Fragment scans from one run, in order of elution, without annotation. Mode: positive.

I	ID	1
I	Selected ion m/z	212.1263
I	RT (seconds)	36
  196.115: 1053
  195.112: 10000
  167.117: 957
  125.071: 737

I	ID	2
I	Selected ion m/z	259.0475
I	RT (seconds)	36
  259.051: 9067
  243.086: 564
  239.132: 793
  232.044: 759
  230.991: 406
  216.967: 423
  215.111: 741
  214.119: 1164
  213.121: 988
  213.066: 564
  200.028: 617
  196.105: 529
  188.191: 406
  187.074: 511
  181.096: 459
  144.020: 1357
  141.001: 934
  127.012: 1393
  126.011: 10000
  125.006: 511
  116.066: 635
  86.059: 388

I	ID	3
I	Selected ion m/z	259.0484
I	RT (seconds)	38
  259.049: 8125
  257.100: 319
  246.053: 295
  233.982: 331
  230.920: 307
  228.137: 437
  215.976: 295
  215.033: 319
  213.127: 354
  195.994: 331
  187.022: 295
  184.113: 272
  179.043: 378
  159.074: 331
  148.022: 283
  146.025: 484
  144.021: 1582
  142.009: 342
  141.101: 366
  129.064: 307
  126.011: 10000
  125.002: 1003

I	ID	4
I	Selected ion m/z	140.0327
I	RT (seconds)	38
  140.034: 10000
  131.976: 1020
  122.067: 538
  122.025: 1813
  117.967: 510
  116.967: 680
  81.019: 1105

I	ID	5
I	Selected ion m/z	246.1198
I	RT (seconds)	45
  246.122: 1736
  241.994: 337
  236.873: 325
  228.145: 437
  227.056: 1935
  209.045: 312
  201.080: 537
  188.115: 312
  182.059: 462
  181.144: 537
  181.126: 300
  175.115: 399
  144.027: 300
  133.069: 399
  133.020: 362
  132.065: 762
  128.008: 699
  127.020: 362
  126.011: 10000
  125.068: 312
  125.002: 599
  84.081: 312

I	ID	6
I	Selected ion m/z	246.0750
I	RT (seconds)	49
  246.072: 1106
  227.141: 278
  227.055: 550
  202.031: 326
  198.032: 1567
  195.034: 780
  187.070: 556
  158.085: 210
  144.023: 671
  132.064: 529
  130.084: 346
  128.069: 217
  128.006: 699
  127.014: 943
  126.011: 10000
  125.003: 393
  83.989: 265

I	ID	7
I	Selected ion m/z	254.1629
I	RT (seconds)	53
  254.160: 10000
  241.906: 682
  239.155: 779
  239.119: 1721
  238.120: 6396
  236.098: 876
  235.113: 909
  214.250: 1299
  207.038: 1071
  195.110: 5063
  195.079: 876
  169.933: 812
  167.116: 2078
  166.135: 1655
  161.015: 812
  152.088: 812
  125.066: 649
  120.080: 812
  114.058: 1266
  113.069: 649
  112.090: 779
  86.095: 779

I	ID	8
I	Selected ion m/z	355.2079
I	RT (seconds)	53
  355.207: 10000
  339.043: 1003
  320.132: 784
  270.107: 1035
  243.031: 1191
  235.988: 941
  210.088: 1035
  200.105: 847
  199.108: 1567
  199.076: 878
  195.123: 909
  183.072: 1035
  168.154: 878
  167.063: 1066
  156.076: 815
  154.084: 972
  152.081: 1317
  147.115: 1129
  141.101: 784
  122.926: 1191
  116.069: 784
  87.042: 941

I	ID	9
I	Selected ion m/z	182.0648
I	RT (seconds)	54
  182.067: 10000
  178.987: 939
  167.045: 1478
  166.048: 916
  165.036: 1643
  163.089: 1526
  159.968: 2583
  154.073: 681
  141.957: 2159
  140.043: 657
  139.047: 540
  131.974: 493
  113.961: 399
  108.946: 423
  96.969: 634
  84.959: 751
  80.991: 423

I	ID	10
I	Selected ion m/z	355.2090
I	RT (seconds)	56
  355.206: 10000
  327.211: 618
  327.075: 998
  298.100: 594
  286.020: 641
  284.069: 570
  279.004: 641
  268.139: 736
  247.019: 546
  241.849: 570
  223.266: 713
  199.107: 1188
  199.053: 736
  195.117: 570
  183.125: 1544
  182.068: 1212
  172.067: 1045
  138.064: 736
  137.962: 570
  129.064: 618
  125.106: 618
  116.070: 807

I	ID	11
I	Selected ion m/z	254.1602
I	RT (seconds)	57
  254.162: 10000
  244.071: 1234
  239.115: 945
  238.118: 3857
  237.138: 1181
  236.107: 656
  229.070: 892
  207.066: 787
  196.113: 1522
  195.111: 4331
  194.126: 3464
  193.102: 1417
  189.105: 551
  170.010: 682
  167.113: 1785
  152.054: 761
  138.087: 656
  138.050: 840
  122.091: 604
  110.070: 735
  102.026: 761
  76.929: 892

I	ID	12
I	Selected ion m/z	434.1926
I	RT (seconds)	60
  434.189: 10000
  398.907: 795
  392.191: 1349
  376.032: 699
  374.252: 674
  374.168: 578
  333.059: 578
  326.057: 674
  315.367: 892
  306.124: 723
  289.165: 867
  270.949: 578
  239.970: 723
  235.050: 578
  231.103: 771
  211.117: 867
  201.858: 626
  189.091: 747
  183.115: 819
  173.093: 602
  169.099: 1470
  120.080: 578

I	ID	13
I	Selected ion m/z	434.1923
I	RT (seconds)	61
  408.191: 4904
  392.179: 10000
  372.121: 3773
  344.825: 3584
  324.163: 4526
  322.135: 5282
  289.164: 9622
  286.079: 6412
  268.132: 6412
  233.068: 4337
  230.928: 5282
  225.176: 3584
  223.092: 4337
  214.039: 3584
  212.111: 4151
  201.064: 5093
  191.079: 4337
  169.093: 8110
  158.073: 3962
  155.112: 4337
  135.987: 6601
  113.072: 3962

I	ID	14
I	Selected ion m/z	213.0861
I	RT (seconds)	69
  213.088: 5015
  211.104: 1161
  197.080: 522
  195.117: 606
  195.076: 3401
  171.118: 555
  169.096: 10000
  167.084: 673
  162.005: 842
  151.086: 9312
  149.067: 640
  143.996: 959
  134.060: 2273
  133.075: 2273
  128.975: 757
  128.036: 623
  123.090: 1936
  109.077: 640
  106.062: 993
  102.056: 757
  95.048: 539
  86.095: 791

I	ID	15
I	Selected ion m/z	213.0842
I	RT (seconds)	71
  205.023: 438
  195.172: 423
  195.074: 2043
  195.040: 365
  188.079: 336
  178.045: 350
  170.101: 1007
  169.096: 10000
  167.083: 1110
  152.089: 1212
  151.086: 7666
  149.071: 1708
  137.068: 745
  134.059: 4424
  133.077: 2510
  130.054: 467
  125.065: 336
  121.081: 627
  106.063: 891
  102.053: 482
  82.067: 380
  81.051: 423

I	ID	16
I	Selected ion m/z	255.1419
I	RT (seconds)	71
  239.150: 1472
  239.117: 609
  238.119: 10000
  232.023: 558
  215.023: 787
  210.147: 914
  196.108: 635
  195.915: 787
  195.112: 5635
  194.125: 635
  193.096: 1015
  192.781: 558
  191.042: 685
  176.793: 888
  167.116: 2488
  156.985: 558
  137.073: 863
  133.087: 533
  125.070: 609
  113.072: 1649
  112.088: 863
  86.094: 736

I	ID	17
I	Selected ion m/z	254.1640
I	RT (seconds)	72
  239.122: 1227
  238.118: 10000
  236.088: 499
  234.951: 499
  227.947: 665
  210.120: 1248
  205.051: 416
  195.113: 5054
  193.091: 353
  187.050: 457
  177.986: 645
  169.011: 374
  168.123: 707
  167.116: 1538
  164.896: 707
  153.990: 977
  151.992: 499
  84.079: 665

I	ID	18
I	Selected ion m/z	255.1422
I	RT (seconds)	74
  255.144: 1514
  243.036: 731
  239.118: 1122
  238.119: 10000
  237.100: 782
  213.922: 561
  212.889: 442
  210.162: 323
  203.053: 561
  202.000: 340
  197.126: 340
  196.115: 306
  195.115: 4897
  177.099: 459
  167.115: 800
  153.064: 357
  143.106: 510
  142.082: 459
  125.069: 1038
  120.070: 340
  112.085: 493
  83.086: 493

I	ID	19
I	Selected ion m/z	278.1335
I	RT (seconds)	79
  276.200: 3921
  273.011: 4706
  262.890: 4706
  249.047: 4314
  242.101: 5294
  238.111: 5099
  233.137: 3138
  212.026: 6864
  211.108: 5492
  200.059: 4511
  200.019: 4904
  195.986: 6277
  195.916: 3138
  182.907: 10000
  179.057: 3921
  178.040: 4904
  175.084: 3921
  141.968: 5492
  85.083: 3531

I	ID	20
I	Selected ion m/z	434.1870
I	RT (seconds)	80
  434.193: 10000
  418.214: 550
  418.164: 624
  416.179: 832
  394.168: 535
  392.173: 817
  375.148: 728
  374.163: 1382
  365.073: 698
  323.158: 416
  289.170: 654
  281.202: 565
  261.036: 490
  240.169: 995
  235.061: 803
  226.080: 461
  221.144: 416
  214.126: 446
  201.066: 1531
  169.095: 624
  127.083: 550
  116.017: 431

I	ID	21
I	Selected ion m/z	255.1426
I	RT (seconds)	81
  255.142: 1267
  240.124: 303
  239.148: 247
  239.122: 908
  238.116: 10000
  237.139: 381
  216.108: 415
  213.918: 280
  213.121: 258
  196.116: 235
  195.113: 7231
  193.126: 247
  167.114: 538
  151.090: 314
  139.075: 235
  128.981: 247
  126.053: 280
  125.073: 370
  125.030: 269
  122.063: 269
  98.062: 471
  84.043: 303

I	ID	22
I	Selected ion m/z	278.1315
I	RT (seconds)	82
  278.131: 10000
  274.103: 1520
  260.046: 1760
  234.120: 2160
  228.130: 2080
  140.986: 2641
  125.066: 2641
  124.115: 3440
  81.033: 2960

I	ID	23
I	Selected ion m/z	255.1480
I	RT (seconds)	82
  255.148: 2482
  242.101: 497
  239.149: 596
  239.122: 1418
  238.118: 10000
  238.061: 596
  233.023: 355
  228.987: 440
  213.121: 497
  196.113: 1646
  195.111: 6255
  195.034: 355
  186.012: 341
  168.119: 695
  167.117: 2241
  153.066: 482
  151.128: 425
  150.096: 497
  127.990: 454
  126.069: 397
  125.067: 397
  89.056: 369

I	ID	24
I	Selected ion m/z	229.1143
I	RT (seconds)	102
  221.038: 3401
  216.019: 3799
  211.008: 5601
  210.937: 5200
  186.958: 4399
  184.112: 7598
  184.063: 4399
  183.108: 4399
  182.087: 4199
  181.951: 4800
  163.938: 10000
  145.930: 5400
  142.016: 3601
  136.951: 5801
  113.102: 4800
  95.124: 4399
  82.066: 3799

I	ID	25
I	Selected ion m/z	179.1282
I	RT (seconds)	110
  162.061: 6751
  155.971: 6503
  132.956: 5499
  125.963: 5753
  121.157: 4501
  121.064: 7253
  119.050: 10000
  101.001: 6249
  91.054: 6249

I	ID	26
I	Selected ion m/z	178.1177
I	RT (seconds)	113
  178.122: 10000
  148.068: 897
  125.962: 552
  121.006: 368
  119.048: 4231
  116.954: 621

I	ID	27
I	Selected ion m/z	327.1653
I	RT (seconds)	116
  327.167: 10000
  323.088: 412
  315.391: 473
  309.160: 779
  308.196: 733
  308.169: 519
  304.903: 489
  281.155: 550
  280.051: 489
  269.260: 412
  263.013: 489
  255.136: 489
  238.115: 580
  213.126: 595
  209.090: 489
  198.074: 855
  184.106: 794
  156.039: 428
  150.067: 412
  141.000: 428
  140.090: 443
  86.058: 611

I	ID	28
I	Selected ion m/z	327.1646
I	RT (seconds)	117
  327.165: 10000
  325.189: 286
  309.154: 887
  298.025: 428
  296.868: 286
  280.168: 276
  256.127: 694
  244.026: 347
  237.259: 388
  220.098: 327
  205.195: 327
  198.075: 428
  195.112: 316
  184.105: 786
  181.113: 367
  162.102: 388
  151.124: 673
  139.084: 265
  125.059: 357
  122.021: 296
  116.073: 306
  98.077: 327

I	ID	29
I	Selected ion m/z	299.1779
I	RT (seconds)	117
  299.176: 1087
  249.054: 481
  216.055: 450
  204.937: 512
  201.110: 512
  200.107: 1832
  199.107: 10000
  199.053: 652
  184.110: 761
  183.112: 4814
  181.130: 404
  177.065: 404
  173.090: 683
  155.115: 2345
  153.101: 1273
  135.116: 466
  130.086: 621
  127.121: 947
  117.077: 559
  116.071: 2329
  98.097: 2561
  80.047: 481

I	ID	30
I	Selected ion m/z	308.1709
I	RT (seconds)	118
  308.173: 10000
  306.101: 704
  304.173: 645
  297.052: 616
  265.050: 880
  245.078: 762
  244.004: 499
  233.067: 939
  215.047: 704
  204.001: 939
  195.115: 6948
  194.131: 704
  188.081: 587
  187.025: 528
  167.116: 850
  166.094: 821
  165.094: 821
  154.075: 909
  138.110: 850
  136.001: 792
  129.098: 821
  100.131: 469

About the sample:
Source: Homo sapiens
Mass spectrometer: maXis impact HD
Method: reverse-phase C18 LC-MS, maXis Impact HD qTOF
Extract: 90% ethanol-water
Material: stool (fecal swab)
Study: American Gut Phase 1 - Metabolomics
Keywords: human, stool, fecal, metabolome
